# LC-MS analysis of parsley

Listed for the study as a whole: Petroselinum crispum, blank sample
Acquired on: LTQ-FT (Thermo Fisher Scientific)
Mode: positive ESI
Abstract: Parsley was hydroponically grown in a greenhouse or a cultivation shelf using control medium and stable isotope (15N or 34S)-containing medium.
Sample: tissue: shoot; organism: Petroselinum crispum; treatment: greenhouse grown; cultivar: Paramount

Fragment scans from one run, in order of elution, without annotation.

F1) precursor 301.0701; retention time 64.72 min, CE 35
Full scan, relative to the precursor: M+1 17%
{"data": [[286.0561, 100], [287.1328, 6], [283.2600, 4]]}

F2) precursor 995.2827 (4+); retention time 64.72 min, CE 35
{"data": [[1080.3124, 100], [909.8507, 85], [833.4282, 69], [859.9099, 65], [520.5363, 63], [975.4098, 61], [1079.1019, 55], [774.9772, 48], [663.4841, 46], [1173.6145, 45]]}

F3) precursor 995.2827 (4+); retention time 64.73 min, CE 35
{"data": [[1080.0200, 100], [1215.3455, 94], [1173.3030, 64], [913.5599, 64], [1238.8715, 62], [845.0155, 51], [855.8336, 50], [969.5037, 49], [811.1432, 49], [832.5232, 48]]}

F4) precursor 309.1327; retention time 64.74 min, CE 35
{"data": [[229.1514, 100], [245.0914, 23], [213.0592, 22], [291.2202, 19], [119.0850, 15], [203.1442, 15], [199.1056, 10], [273.0668, 10], [211.1324, 8], [217.1439, 8]]}

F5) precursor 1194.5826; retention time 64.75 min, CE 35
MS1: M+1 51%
{"data": [[1176.4014, 100], [723.6405, 18], [1032.2076, 17], [1158.5269, 10], [1095.5227, 8], [1108.4521, 8], [1119.2300, 6], [885.2991, 6], [920.2313, 5], [771.3837, 4]]}

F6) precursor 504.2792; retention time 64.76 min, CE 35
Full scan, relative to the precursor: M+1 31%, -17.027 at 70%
{"data": [[487.2906, 100], [486.4201, 76], [221.2389, 59], [460.1117, 40], [469.1262, 40], [495.1792, 37], [177.2205, 35], [472.7116, 28], [475.9633, 23], [403.1762, 21]]}

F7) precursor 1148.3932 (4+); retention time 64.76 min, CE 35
{"data": [[1334.3688, 100], [961.4684, 49], [1369.8588, 44], [926.1296, 34], [1419.7036, 27], [1468.7466, 13], [827.0360, 12], [876.4431, 11], [770.4061, 10], [1581.9735, 8]]}

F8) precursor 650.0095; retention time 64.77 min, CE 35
{"data": [[631.1572, 100], [632.1373, 67], [271.1595, 38], [605.3128, 37], [575.3218, 25], [338.3679, 21], [515.3024, 19], [599.3237, 17], [609.0171, 13], [402.9171, 13]]}

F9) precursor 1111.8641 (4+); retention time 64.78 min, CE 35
{"data": [[1518.4545, 100], [1012.7570, 25], [704.7412, 25], [648.3599, 17], [695.9263, 12], [1363.7267, 11], [1519.4816, 7], [639.4692, 6], [1295.5446, 5], [1408.5111, 5]]}

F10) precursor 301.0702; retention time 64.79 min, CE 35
{"data": [[286.0257, 100], [287.1541, 8], [283.1728, 4]]}

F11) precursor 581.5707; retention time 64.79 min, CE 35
{"data": [[563.3544, 100], [417.0460, 88], [537.2261, 60], [287.2580, 40], [523.2020, 32], [418.2341, 28], [379.4517, 27], [435.3215, 27], [365.1553, 23], [545.2863, 23]]}

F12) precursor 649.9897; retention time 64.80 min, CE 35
{"data": [[631.3516, 100], [632.2514, 88], [271.3044, 50], [606.3240, 40], [604.7963, 38], [268.8411, 26], [506.0811, 26], [594.5276, 25], [310.9879, 25], [335.2279, 22]]}

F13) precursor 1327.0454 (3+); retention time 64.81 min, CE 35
{"data": [[1604.4388, 100], [1462.3654, 73], [1603.7401, 58], [1356.8010, 44], [1356.1115, 41], [1617.6022, 38], [1405.8468, 29], [1369.8418, 26], [1463.2354, 24], [1475.8060, 23]]}

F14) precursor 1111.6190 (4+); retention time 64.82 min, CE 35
{"data": [[1518.5221, 100], [704.8226, 27], [648.2630, 16], [1012.7795, 12], [1408.8185, 10], [1363.6971, 9], [591.9498, 8], [696.0754, 8], [1574.6613, 6], [648.9393, 4]]}

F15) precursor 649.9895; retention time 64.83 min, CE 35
{"data": [[631.3430, 100], [617.8554, 39], [605.3618, 34], [632.1778, 33], [614.1574, 30], [633.0339, 25], [271.2983, 24], [433.1771, 22], [604.5497, 21], [517.4471, 19]]}

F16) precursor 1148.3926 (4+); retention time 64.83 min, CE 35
{"data": [[1334.4463, 100], [1369.9758, 49], [1419.3303, 48], [961.9480, 47], [925.9170, 43], [961.3253, 36], [1420.1617, 36], [876.3403, 33], [1335.3850, 33], [826.9451, 20]]}

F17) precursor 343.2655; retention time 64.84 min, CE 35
{"data": [[325.2133, 100], [307.3239, 5]]}

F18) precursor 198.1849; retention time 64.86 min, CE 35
{"data": [[82.9095, 100], [96.9469, 79], [121.0712, 64], [107.0303, 60], [95.0312, 50], [92.9781, 46], [69.0157, 45], [180.0557, 44], [81.0329, 39], [114.0468, 36]]}

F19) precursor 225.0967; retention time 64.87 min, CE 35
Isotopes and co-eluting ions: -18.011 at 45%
{"data": [[206.9878, 100], [183.9142, 32], [209.0957, 28], [183.2166, 16], [196.9431, 13], [189.0084, 13], [208.0331, 10], [146.9997, 9], [179.0054, 9], [122.9139, 8]]}

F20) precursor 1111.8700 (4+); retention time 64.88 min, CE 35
{"data": [[1518.5533, 100], [1519.4243, 29], [704.8119, 28], [1363.8807, 13], [1012.9502, 13], [1408.5248, 11], [648.3463, 9], [705.4567, 9], [591.6674, 8], [695.8466, 6]]}

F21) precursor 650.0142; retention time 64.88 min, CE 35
{"data": [[631.2142, 100], [614.3080, 52], [631.9983, 47], [271.2330, 29], [327.2679, 24], [440.2904, 20], [605.5508, 20], [563.0765, 18], [501.8787, 18], [416.1382, 17]]}

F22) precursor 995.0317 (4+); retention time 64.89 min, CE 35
{"data": [[975.5504, 100], [1070.1460, 47], [1067.4392, 44], [977.2939, 35], [1081.5431, 34], [833.1173, 29], [1215.5292, 29], [775.0513, 28], [1986.0787, 27], [1157.5767, 25]]}

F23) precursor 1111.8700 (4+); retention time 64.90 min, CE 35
{"data": [[1518.3359, 100], [1012.5430, 44], [1408.6885, 34], [704.8773, 27], [1363.8326, 22], [1198.6091, 12], [591.4218, 12], [1574.8395, 11], [496.8511, 10], [949.6636, 10]]}

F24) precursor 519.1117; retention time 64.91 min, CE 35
{"data": [[271.0905, 100], [433.1212, 22], [475.1597, 4]]}

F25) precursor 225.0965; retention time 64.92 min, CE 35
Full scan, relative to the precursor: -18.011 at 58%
{"data": [[206.9830, 100], [209.0422, 37], [183.9890, 23], [208.0863, 21], [189.0485, 20], [165.0476, 19], [179.0847, 12], [183.0215, 11], [147.0692, 11], [196.9260, 8]]}

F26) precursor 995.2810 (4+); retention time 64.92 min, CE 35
{"data": [[1080.4109, 100], [1078.9604, 66], [765.4523, 47], [1157.3280, 46], [849.0845, 41], [539.0201, 40], [761.4470, 40], [961.1707, 40], [1081.2065, 38], [815.4581, 30]]}

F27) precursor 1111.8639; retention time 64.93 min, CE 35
{"data": [[704.8477, 100], [648.1709, 40], [1012.6211, 23], [669.4799, 15], [380.9597, 15], [812.3295, 15], [926.9454, 15], [882.4858, 14], [679.3477, 14], [625.2441, 14]]}

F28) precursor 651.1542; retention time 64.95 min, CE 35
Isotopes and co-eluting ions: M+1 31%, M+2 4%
{"data": [[271.0634, 100], [519.0415, 60], [433.1952, 5], [565.0124, 5]]}

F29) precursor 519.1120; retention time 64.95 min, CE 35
{"data": [[271.0794, 100], [433.1600, 25], [501.1119, 4], [475.1895, 3]]}

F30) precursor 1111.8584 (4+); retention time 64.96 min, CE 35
{"data": [[1519.0105, 100], [1518.2874, 42], [704.8517, 29], [648.2810, 16], [705.5884, 12], [696.1274, 12], [1012.7900, 11], [1408.7578, 10], [592.0651, 8], [1363.9041, 8]]}
